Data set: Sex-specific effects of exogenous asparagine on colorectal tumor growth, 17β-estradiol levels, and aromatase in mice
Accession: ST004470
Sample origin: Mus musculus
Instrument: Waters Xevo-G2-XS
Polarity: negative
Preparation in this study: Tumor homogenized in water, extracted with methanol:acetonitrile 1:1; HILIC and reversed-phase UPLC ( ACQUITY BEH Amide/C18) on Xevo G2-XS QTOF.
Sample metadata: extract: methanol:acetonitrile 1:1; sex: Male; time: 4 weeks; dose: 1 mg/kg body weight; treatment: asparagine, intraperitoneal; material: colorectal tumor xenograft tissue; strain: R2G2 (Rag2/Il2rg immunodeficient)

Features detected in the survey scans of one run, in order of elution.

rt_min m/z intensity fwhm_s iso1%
0.73 205.158 3.5e4 2 14
0.73 818.165 2.7e4 1 124
0.73 233.189 1.1e4 2 -
0.73 821.819 9.6e3 1 -
0.73 819.517 3.6e6 2 53
0.73 817.502 3.5e6 2 59
0.73 793.499 1.6e6 2 42
0.73 795.518 1.4e6 2 31
0.73 797.529 4.9e5 2 30
0.73 791.486 3.1e5 2 39
0.73 815.484 7.2e4 2 41
0.73 793.786 5.0e4 1 -
0.73 351.053 2.5e4 2 17
0.73 795.803 2.3e4 1 -
0.74 771.516 2.5e6 3 38
0.74 769.503 2.1e6 2 40
0.74 773.530 1.6e6 2 33
0.74 776.503 3.2e5 1 33
0.74 778.514 2.1e5 2 31
0.74 767.484 1.4e5 2 -
0.74 799.548 1.3e5 2 31
0.74 771.800 8.1e4 2 -
0.74 769.782 6.9e4 2 -
0.74 773.815 3.6e4 1 -
0.74 772.020 2.9e4 1 -
0.74 770.004 2.7e4 1 -
0.74 485.339 2.3e4 1 31
0.74 341.160 1.4e4 2 -
0.74 249.149 7.6e4 2 -
0.74 171.137 6.7e4 2 11
0.74 369.299 3.2e4 1 22
0.74 431.291 2.7e4 2 -
0.74 457.307 2.2e4 1 25
0.74 741.469 2.1e4 2 -
0.74 745.778 1.3e4 2 -
0.74 396.005 7.0e3 2 -
0.75 375.231 1.3e6 2 14
0.75 403.262 6.4e5 1 15
0.75 401.246 4.5e5 1 15
0.75 319.226 7.4e4 1 18
0.75 790.558 3.2e4 2 -
0.75 429.276 2.4e4 2 -
0.75 321.241 2.3e4 2 23
0.75 237.110 2.3e4 1 -
0.75 389.245 1.6e4 1 -
0.75 728.523 1.3e4 2 47
0.75 248.080 1.3e4 2 -
0.75 341.269 1.2e4 1 -
0.75 434.292 1.1e4 1 -
0.75 275.162 9.2e3 2 -
0.75 343.224 7.8e3 1 -
0.75 736.519 3.4e6 1 41
0.75 762.534 9.1e5 1 40
0.75 419.256 5.1e5 1 15
0.75 764.545 5.0e5 2 35
0.75 297.242 1.4e5 2 17
0.75 736.793 1.1e5 1 -
0.75 295.227 1.1e5 2 16
0.75 299.257 8.7e4 2 17
0.75 722.501 6.8e4 2 43
0.75 417.240 6.8e4 2 21
0.75 708.485 5.5e4 2 43
0.75 209.154 5.3e4 2 14
0.75 760.517 3.7e4 1 56
0.75 157.122 3.6e4 2 -
0.75 734.502 2.7e4 1 -
0.75 445.271 1.7e4 1 -
0.75 787.512 1.5e4 2 74
0.75 313.236 1.4e4 2 19
0.75 169.120 1.4e4 1 -
0.75 726.507 1.1e4 2 -
0.75 833.494 1.1e4 2 51
0.75 904.617 1.1e4 1 58
0.75 785.494 9.4e3 1 -
0.76 333.256 2.6e6 1 15
0.76 775.547 5.1e5 2 -
0.76 743.487 3.3e5 3 35
0.76 309.169 1.7e5 2 14
0.76 405.275 1.2e5 1 -
0.76 391.224 1.2e5 1 -
0.76 653.513 2.4e4 2 45
0.76 193.158 2.2e4 1 17
0.76 673.503 1.9e4 1 61
0.76 643.432 1.6e4 1 -
0.76 323.258 1.3e4 2 24
0.76 759.513 1.2e4 3 -
0.76 789.529 1.0e4 2 -
0.76 202.016 9.1e3 1 -
0.76 207.137 8.5e3 2 -
0.76 713.437 7.1e3 1 -
0.76 747.518 3.5e6 1 32
0.76 745.503 8.6e5 3 34
0.76 293.173 6.7e5 2 14
0.76 461.266 4.2e5 1 18
0.76 463.281 4.0e5 1 17
0.76 437.267 2.7e5 1 17
0.76 377.245 1.8e5 1 16
0.76 719.485 1.4e5 1 31
0.76 236.103 1.4e5 1 -
0.76 271.226 1.3e5 2 15
